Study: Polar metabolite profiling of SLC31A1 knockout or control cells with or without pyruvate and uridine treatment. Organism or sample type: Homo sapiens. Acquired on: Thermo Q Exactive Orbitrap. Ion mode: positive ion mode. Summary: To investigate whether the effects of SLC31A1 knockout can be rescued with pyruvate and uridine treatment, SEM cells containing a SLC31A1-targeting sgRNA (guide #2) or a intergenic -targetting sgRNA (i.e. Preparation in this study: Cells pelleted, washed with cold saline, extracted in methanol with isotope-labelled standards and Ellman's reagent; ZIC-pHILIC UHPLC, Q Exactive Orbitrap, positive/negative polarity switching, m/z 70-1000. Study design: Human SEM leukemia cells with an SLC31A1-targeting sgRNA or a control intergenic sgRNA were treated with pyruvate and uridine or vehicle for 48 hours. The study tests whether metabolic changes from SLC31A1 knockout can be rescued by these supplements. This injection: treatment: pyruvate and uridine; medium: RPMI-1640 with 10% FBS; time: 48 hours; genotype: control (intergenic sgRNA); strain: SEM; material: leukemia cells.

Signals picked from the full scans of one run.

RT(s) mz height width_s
533 531.092 1.5e5 15
533 273.072 1.4e5 18
533 87.016 1.3e5 10
533 338.085 1.3e5 37
533 177.066 1.2e5 13
533 695.127 1.0e5 7
533 171.055 1.0e5 7
533 320.060 8.9e4 12
533 329.086 7.7e4 56
533 175.043 6.9e4 9
535 199.021 3.5e5 15
535 144.982 3.4e5 50
535 399.011 2.9e5 22
535 347.095 2.7e5 18
535 248.035 1.7e5 12
535 391.017 1.5e5 30
535 182.058 1.2e5 6
535 170.045 1.2e5 21
535 113.023 1.1e5 30
535 567.048 1.1e5 10
535 323.079 9.0e4 27
535 101.016 7.8e4 31
535 219.061 6.5e4 10
536 375.039 3.6e5 25
536 327.070 1.8e5 27
536 693.129 1.2e5 31
536 373.074 1.1e5 107
536 460.053 1.1e5 33
536 398.016 1.1e5 21
536 195.069 1.0e5 9
536 316.058 9.2e4 6
536 395.026 8.4e4 10
536 177.160 7.2e4 7
538 363.091 3.8e5 30
538 339.069 2.8e5 37
538 370.051 1.9e5 16
538 442.117 1.4e5 15
538 381.112 1.2e5 25
538 293.106 6.9e4 9
539 416.067 4.0e5 24
539 85.052 2.1e5 13
539 429.058 1.9e5 25
539 253.104 1.2e5 62
539 351.042 9.0e4 13
539 409.076 6.4e4 9
539 212.103 6.2e4 18
541 428.138 2.7e5 34
541 410.072 2.6e5 21
541 274.092 2.3e5 25
541 73.790 2.2e5 10
541 848.125 1.8e5 12
541 414.123 1.3e5 52
541 178.123 1.3e5 18
541 551.074 1.2e5 16
541 252.071 6.9e4 16
542 365.105 1.3e5 43
542 299.071 1.2e5 24
542 280.136 1.1e5 31
542 303.069 1.1e5 31
542 456.070 1.0e5 25
542 80.049 8.9e4 33
542 216.063 8.4e4 7
542 199.071 8.0e4 10
542 88.112 7.7e4 10
544 158.154 3.3e5 16
544 281.061 3.2e5 33
544 258.080 2.0e5 22
544 301.113 1.1e5 10
544 686.091 1.0e5 9
544 539.172 8.9e4 9
544 309.092 7.7e4 10
544 121.076 5.3e4 10
545 157.061 3.8e5 15
545 123.055 3.7e5 30
545 88.039 3.4e5 13
545 74.023 3.4e5 13
545 134.058 3.0e5 13
545 457.129 1.7e5 9
545 90.091 1.3e5 92
545 399.249 1.2e5 33
545 225.039 1.1e5 22
545 363.113 1.0e5 7
545 379.133 7.2e4 22
545 251.112 7.1e4 16
547 543.167 3.7e5 12
547 245.076 2.8e5 21
547 492.114 2.2e5 12
547 369.052 1.2e5 22
548 231.061 1.6e5 10
548 409.096 1.5e5 16
548 155.045 1.4e5 120
548 364.097 1.3e5 18
548 160.060 1.1e5 22
548 416.086 1.1e5 22
548 400.096 1.0e5 10
548 269.106 1.0e5 44
548 173.092 8.8e4 13
548 378.101 7.5e4 16
550 190.071 2.6e5 18
550 340.086 2.5e5 15
550 200.055 2.1e5 16
550 473.118 1.8e5 12
550 346.112 1.4e5 22
550 253.091 1.1e5 10
550 277.074 1.1e5 12
550 267.097 9.2e4 15
550 168.085 8.0e4 21
550 211.071 7.5e4 16
550 165.113 6.5e4 22
551 301.052 3.3e5 13
551 164.055 2.3e5 13
551 127.039 2.0e5 15
551 254.087 1.1e5 15
551 427.098 1.0e5 13
551 308.097 9.1e4 22
551 120.044 7.6e4 9
551 382.133 7.4e4 16
551 124.063 6.9e4 6
551 263.123 6.4e4 15
551 135.055 6.2e4 12
553 229.082 3.3e5 13
553 172.060 2.3e5 25
553 316.063 2.0e5 12
553 569.143 1.8e5 15
553 358.123 1.7e5 27
553 449.089 1.6e5 21
553 329.048 1.1e5 27
553 345.042 1.0e5 9
553 248.035 8.6e4 12
553 230.027 8.0e4 13
553 91.058 7.1e4 9
553 245.113 5.9e4 16
553 157.133 5.6e4 13
554 144.065 3.9e5 10
554 238.092 3.2e5 16
554 290.098 3.0e5 12
554 410.127 2.0e5 46
554 363.052 1.9e5 12
554 421.107 1.2e5 15
554 192.070 8.4e4 28
554 246.108 7.8e4 10
554 386.118 7.2e4 12
554 275.107 5.6e4 16
554 317.047 5.3e4 10
556 323.107 2.7e5 16
556 407.080 1.7e5 16
556 389.069 1.1e5 16
556 128.071 7.8e4 16
556 470.112 6.9e4 12
556 447.071 6.5e4 12
556 381.101 6.3e4 13
557 96.044 1.3e5 55
557 143.154 1.2e5 97
557 421.334 1.1e5 25
557 227.102 1.0e5 25
557 412.040 9.4e4 13
557 449.067 8.7e4 21
557 88.112 6.9e4 16
557 384.113 6.1e4 18
559 252.107 3.5e5 12
559 507.112 1.3e5 9
559 494.149 1.2e5 12
559 486.144 8.8e4 12
559 338.118 8.5e4 12
559 309.226 8.2e4 10
560 148.052 2.8e5 10
560 554.131 1.4e5 10
560 101.060 1.3e5 21
560 107.065 1.1e5 10
560 574.158 1.1e5 12
560 365.069 9.9e4 13
560 528.156 9.9e4 10
560 150.076 9.7e4 12
560 371.040 9.6e4 10
560 512.123 7.8e4 7
560 95.060 5.7e4 9
560 127.050 5.6e4 13
562 194.118 1.7e5 461
562 346.061 1.4e5 12
562 177.090 1.1e5 9
562 144.077 1.1e5 27
562 232.093 9.5e4 13
562 556.147 8.5e4 18
562 227.114 8.3e4 7
562 327.007 5.5e4 22
563 110.057 3.6e5 10
563 113.107 3.2e5 293
563 537.041 2.8e5 19
563 295.112 2.3e5 22
563 85.028 2.2e5 12
563 317.082 1.6e5 7
563 153.071 1.5e5 13
563 89.055 1.4e5 10
563 146.165 1.3e5 49
563 602.155 1.0e5 10
563 144.138 9.9e4 31
563 130.060 9.3e4 10
563 177.160 7.7e4 13
563 171.185 6.5e4 12
565 85.048 3.3e5 13
565 238.045 2.3e5 7
565 475.047 1.5e5 9
565 499.062 7.9e4 7
565 226.037 6.4e4 7
566 148.013 3.3e5 7
566 148.110 2.7e5 12
566 122.096 1.6e5 39
566 148.070 1.5e5 12
566 190.082 1.3e5 18
566 148.048 1.2e5 12
566 230.140 1.0e5 30
566 583.160 1.0e5 9
566 161.165 6.7e4 12
566 242.077 5.1e4 7
568 98.983 4.0e5 9
568 538.136 1.3e5 10
568 265.111 1.3e5 34
568 80.972 1.1e5 18
569 399.128 2.6e5 7
569 389.120 2.6e5 7
569 390.102 1.5e5 49
569 178.123 1.4e5 55
569 436.106 1.3e5 15
569 395.159 1.1e5 6
570 516.152 2.3e5 15
570 115.123 1.0e5 30
570 353.122 9.8e4 10
570 420.056 7.7e4 9
572 242.126 3.8e5 12
572 871.192 1.8e5 12
572 142.050 8.0e4 24
572 425.043 6.9e4 13
573 166.026 3.7e5 16
573 222.029 3.4e5 15
573 71.073 2.9e5 12
573 80.973 2.7e5 12
573 76.458 1.6e5 12
573 401.069 1.1e5 33
573 151.096 1.1e5 21
573 71.072 9.8e4 9
573 113.071 9.3e4 43
573 482.149 8.7e4 18
573 128.070 6.1e4 19
575 463.088 3.0e5 15
575 321.053 1.6e5 16
575 330.063 9.7e4 18
576 114.091 3.4e5 82
576 322.095 2.4e5 18
576 180.066 2.1e5 16
576 95.060 8.7e4 27
576 70.065 6.3e4 24
578 321.044 2.0e5 12
578 298.096 1.7e5 9
578 660.143 1.7e5 19
578 306.074 1.5e5 15
578 368.117 1.5e5 45
579 710.112 3.6e5 16
579 184.119 1.4e5 12
581 263.049 1.9e5 19
581 130.045 9.9e4 12
581 445.977 7.3e4 13
582 86.096 3.1e5 9
582 196.060 1.9e5 43
582 71.073 1.3e5 13
582 172.072 1.3e5 15
582 436.107 8.7e4 39
582 295.101 7.7e4 7
582 154.050 7.4e4 42
582 115.050 7.2e4 16
582 264.054 6.3e4 13
582 146.980 6.3e4 134
582 556.147 6.3e4 42
582 289.102 5.4e4 16
584 166.062 1.9e5 27
584 340.026 1.6e5 9
584 336.139 1.2e5 15
584 301.052 6.5e4 10
584 540.156 5.0e4 12
584 160.133 5.0e4 45
585 303.081 3.4e5 16
585 173.021 2.0e5 12
585 162.055 1.9e5 39
585 268.103 1.9e5 22
585 190.071 1.5e5 16
585 429.058 1.4e5 15
585 156.029 1.2e5 27
585 339.069 1.1e5 19
585 222.097 1.1e5 25
585 160.060 9.6e4 54
585 251.185 9.3e4 351
585 421.334 8.7e4 28
585 137.071 8.3e4 46
585 409.096 7.8e4 13
585 361.075 7.8e4 13
585 358.123 7.7e4 27
585 148.108 6.8e4 13
585 127.050 6.6e4 65
585 302.050 6.0e4 9
585 168.085 5.9e4 12
587 292.113 3.3e5 34
587 932.095 2.5e5 7
587 224.076 1.9e5 72
587 279.158 1.1e5 489
587 72.044 9.6e4 13
587 215.102 9.2e4 15
587 218.066 8.9e4 37
587 230.140 8.5e4 132
587 172.061 7.5e4 18
587 332.096 7.2e4 9
587 153.066 6.0e4 123
588 277.055 1.3e5 18
588 138.091 7.7e4 10
588 259.092 6.7e4 33
588 140.034 4.4e4 10
590 642.028 2.8e5 13
590 212.055 2.7e5 21
590 509.042 2.1e5 15
590 166.014 1.7e5 12
590 216.087 1.7e5 45
590 506.013 1.6e5 27
590 877.037 1.5e5 10
590 602.155 1.5e5 28
590 296.130 1.2e5 86
590 190.107 1.2e5 234
590 597.999 1.0e5 24
590 184.095 9.8e4 13
590 465.991 8.3e4 19
590 576.175 7.0e4 18
590 85.028 6.1e4 16
590 228.050 5.4e4 10
590 165.113 5.2e4 7
591 752.063 1.8e5 12
591 414.123 1.2e5 101
591 235.056 9.8e4 19
591 660.040 9.5e4 13
591 242.066 9.3e4 38
591 574.159 9.1e4 21
591 904.104 8.4e4 16
591 331.065 7.6e4 34
591 192.070 7.4e4 30
591 174.076 6.8e4 51
591 188.091 5.9e4 12
591 228.232 5.2e4 13
593 167.068 3.0e5 15
593 273.119 1.1e5 30
593 182.045 1.1e5 18
593 593.098 1.0e5 9
593 194.045 8.7e4 19
593 446.093 8.6e4 12
593 352.122 7.8e4 21
593 508.108 7.1e4 10
593 127.039 7.0e4 39
593 342.067 6.3e4 6
593 473.131 5.7e4 18
593 189.086 5.3e4 18
593 262.092 4.9e4 15
593 428.272 4.5e4 10
594 245.113 4.0e5 13
594 348.068 3.5e5 31
594 405.007 2.7e5 13
594 174.040 2.5e5 24
594 347.096 2.3e5 15
594 97.028 1.9e5 13
594 450.004 1.8e5 15
594 428.138 1.6e5 34
594 72.044 1.6e5 16
594 791.148 1.5e5 12
594 86.096 1.4e5 13
594 323.107 1.3e5 34
594 447.072 1.1e5 74
594 643.031 9.6e4 10
594 309.226 9.1e4 35
594 202.071 8.7e4 60
594 227.066 6.2e4 27
594 296.063 3.9e4 9
596 144.065 2.9e5 19
596 773.145 2.3e5 10
596 422.035 2.1e5 16
596 102.128 1.8e5 329
596 277.150 1.6e5 15
596 128.143 1.5e5 142
596 451.118 1.2e5 23
596 489.113 1.2e5 12
596 141.139 1.2e5 392
596 238.092 9.3e4 30
596 755.133 9.1e4 9
596 97.027 8.1e4 16
596 230.113 7.8e4 57
596 356.128 7.6e4 9
596 205.191 7.2e4 63
596 347.023 6.8e4 25
596 178.071 6.6e4 41
596 105.110 6.6e4 16
596 171.040 5.3e4 36
597 126.055 1.1e5 22
597 190.050 9.6e4 483
597 197.044 8.4e4 17
597 260.053 6.4e4 9
597 278.122 6.4e4 7
597 350.107 6.2e4 73
